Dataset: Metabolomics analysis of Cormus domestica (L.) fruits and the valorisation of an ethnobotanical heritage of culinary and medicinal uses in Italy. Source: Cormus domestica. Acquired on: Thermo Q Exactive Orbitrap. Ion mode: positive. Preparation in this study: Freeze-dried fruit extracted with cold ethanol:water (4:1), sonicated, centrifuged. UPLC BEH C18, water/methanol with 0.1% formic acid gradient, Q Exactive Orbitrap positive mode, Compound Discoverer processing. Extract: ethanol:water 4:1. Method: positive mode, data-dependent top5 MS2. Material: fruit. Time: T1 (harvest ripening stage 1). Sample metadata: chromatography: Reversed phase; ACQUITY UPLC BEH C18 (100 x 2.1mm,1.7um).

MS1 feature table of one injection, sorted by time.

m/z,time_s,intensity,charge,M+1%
353.1568,385,6.1e5,-,-
209.1144,386,3.6e6,-,-
281.1358,386,2.1e6,-,-
487.2146,386,1.9e6,1,25
213.1459,386,1.2e6,-,-
143.0336,386,1.1e6,-,-
155.1428,386,6.2e5,-,-
185.1175,386,5.6e5,-,-
134.9963,387,5.4e6,-,-
433.2040,387,2.2e6,-,-
369.1881,387,1.8e6,1,20
329.2431,387,1.1e6,-,-
207.0988,387,1.1e6,-,-
428.2485,387,8.9e5,-,-
265.1409,387,8.7e5,-,-
329.1933,387,7.8e5,-,-
201.1482,387,5.7e5,-,-
339.1412,387,2.5e6,1,16
334.1857,387,6.2e5,-,-
293.1357,388,3.3e6,1,16
323.1463,388,2.9e6,1,15
211.0937,388,2.3e6,-,-
453.1727,388,2.0e6,-,-
283.1537,388,1.0e6,-,-
249.1458,388,7.5e5,-,-
318.1909,388,6.8e5,-,-
518.8906,389,6.8e6,2,67
529.8815,389,6.2e6,2,64
181.1221,389,2.8e6,-,-
540.8725,389,2.7e6,2,63
609.2302,389,2.5e6,-,-
385.1831,389,1.2e6,-,-
215.1278,389,1.1e6,-,-
346.2628,389,1.1e6,-,-
203.1275,389,9.9e5,-,-
287.1019,389,9.8e5,-,-
239.1622,389,9.8e5,-,-
163.1116,389,8.8e5,-,-
359.1488,389,8.7e5,-,-
189.1120,389,6.6e5,-,-
339.1780,389,6.3e5,-,-
399.1988,389,6.2e5,-,-
453.3432,390,6.5e6,2,53
227.1276,390,4.5e6,1,12
464.3343,390,4.3e6,2,59
377.1804,390,4.2e6,1,16
412.2174,390,2.8e6,-,-
249.1095,390,2.5e6,-,-
359.1698,390,2.4e6,-,-
231.0499,390,1.7e6,-,-
433.1370,390,1.4e6,-,-
297.1674,390,1.2e6,-,-
387.1987,390,8.8e5,-,-
129.1272,390,8.8e5,-,-
439.1549,390,7.2e5,-,-
165.0881,390,7.1e5,-,-
291.1566,390,7.0e5,-,-
341.1572,390,6.3e5,-,-
263.1252,390,6.1e5,-,-
153.1272,391,3.4e6,1,11
281.1722,391,1.9e6,-,-
353.1933,391,1.0e6,-,-
283.1879,391,1.0e6,-,-
365.1570,391,7.4e5,-,-
443.1891,391,5.9e5,-,-
327.1412,392,1.8e6,-,-
351.1776,392,9.1e5,-,-
211.1330,392,8.7e5,-,-
140.0680,392,1.1e6,-,-
403.2300,392,7.0e5,-,-
129.0521,393,4.9e6,1,6
125.9861,393,2.5e6,-,-
241.2034,393,1.5e6,-,-
313.1621,393,9.3e5,-,-
143.0335,393,8.1e5,-,-
200.2007,393,5.8e5,-,-
159.0803,394,3.6e6,-,-
293.1722,394,1.1e6,-,-
309.1672,394,9.3e5,-,-
346.2221,394,9.0e5,-,-
367.1725,394,8.5e5,-,-
373.1467,394,6.4e5,-,-
330.2272,394,5.3e5,-,-
295.1515,395,4.7e6,1,14
307.1514,395,2.9e6,-,-
213.1459,395,2.0e6,-,-
90.9765,395,1.5e6,-,-
318.1911,395,1.2e6,-,-
267.1201,395,1.1e6,-,-
302.1961,395,1.0e6,-,-
267.1588,395,9.9e5,-,-
259.0525,396,4.1e6,-,-
254.0572,396,2.9e6,-,-
576.4094,396,2.3e6,-,-
247.1389,396,2.3e6,-,-
147.1378,396,2.2e6,-,-
215.1127,396,1.7e6,-,-
249.0630,396,1.5e6,-,-
278.0810,396,1.2e6,-,-
256.0549,396,1.1e6,-,-
287.0830,396,7.2e5,-,-
249.1008,396,2.9e6,-,-
83.0854,396,1.3e6,-,-
144.1382,396,7.5e5,-,-
70.0731,396,7.1e5,-,-
233.1231,396,6.6e5,-,-
809.6218,397,4.5e6,1,59
99.1991,397,3.0e6,-,-
88.0635,397,2.2e6,-,-
88.0652,397,2.2e6,-,-
427.2576,397,2.0e6,-,-
419.3293,397,1.7e6,2,54
423.2570,397,1.7e6,-,-
88.1767,397,1.2e6,-,-
99.3245,397,1.2e6,-,-
876.5473,397,6.9e5,-,-
428.7566,398,5.7e6,2,72
424.7616,398,5.2e6,2,54
429.7558,398,4.5e6,2,57
90.5059,398,2.8e6,-,-
90.5077,398,2.7e6,-,-
811.5693,398,2.0e6,2,91
449.7679,398,1.9e6,2,64
830.5511,398,1.7e6,1,60
135.1166,398,1.6e6,-,-
426.2608,398,1.4e6,-,-
430.3219,398,1.2e6,-,-
90.6192,398,1.2e6,-,-
90.6174,398,1.1e6,-,-
419.1893,398,1.0e6,-,-
383.9568,398,1.0e6,-,-
426.7714,398,1.0e6,2,52
422.7617,398,9.0e5,-,-
882.5655,398,6.9e5,-,-
575.4327,399,3.1e6,2,81
452.7763,399,2.2e6,2,60
353.1451,399,1.8e6,-,-
837.6527,399,1.4e6,1,46
143.0336,399,1.0e6,-,-
509.8854,400,3.5e6,2,72
299.1101,400,3.4e6,-,-
209.1534,400,3.3e6,-,-
231.1353,400,1.7e6,-,-
191.1428,400,1.3e6,-,-
340.2596,400,1.2e6,-,-
403.2298,400,7.5e5,-,-
301.1627,400,2.4e6,-,-
520.8761,400,2.1e6,2,65
165.0909,400,9.7e5,-,-
395.7931,400,8.9e5,-,-
207.1352,401,5.2e6,-,-
253.1407,401,3.6e6,-,-
185.1534,401,2.0e6,-,-
269.1357,401,1.9e6,-,-
355.1724,401,1.3e6,-,-
197.1143,401,1.1e6,-,-
327.1777,401,1.0e6,-,-
609.2301,401,8.0e5,-,-
167.1428,402,2.0e6,-,-
237.1094,402,1.5e6,-,-
211.0936,402,1.3e6,-,-
263.1252,402,1.2e6,-,-
321.1670,402,9.9e5,-,-
197.0780,403,5.8e5,-,-
367.1724,404,1.2e6,-,-
397.1830,404,8.3e5,-,-
607.2144,404,6.8e5,-,-
309.2269,404,6.5e5,-,-
316.2116,404,6.0e5,-,-
368.1912,404,5.3e6,-,-
293.1357,404,3.6e6,1,14
323.1463,404,3.2e6,1,16
231.0498,404,2.9e6,-,-
331.2088,404,2.1e6,-,-
339.1411,404,1.5e6,-,-
325.1619,404,1.4e6,-,-
140.0680,404,1.0e6,-,-
389.1109,404,7.3e5,-,-
318.1909,404,7.1e5,-,-
346.2221,404,6.1e5,-,-
395.1285,404,5.5e5,-,-
327.1412,405,6.4e6,1,15
381.1880,405,1.5e6,1,22
351.1776,405,1.0e6,-,-
350.2170,405,7.3e5,-,-
343.1152,405,7.2e5,-,-
279.1565,406,2.3e6,-,-
311.1463,407,2.4e6,1,14
632.4761,407,9.2e5,-,-
642.9654,407,8.5e5,-,-
289.1409,407,6.7e5,-,-
129.0520,408,4.4e6,-,-
167.1428,408,3.9e6,-,-
185.1534,408,3.2e6,-,-
487.2147,408,6.1e5,-,-
277.1409,408,3.8e6,1,15
239.1617,408,2.2e6,-,-
566.4272,408,2.2e6,2,62
577.4182,408,1.6e6,2,72
162.9915,408,1.2e6,-,-
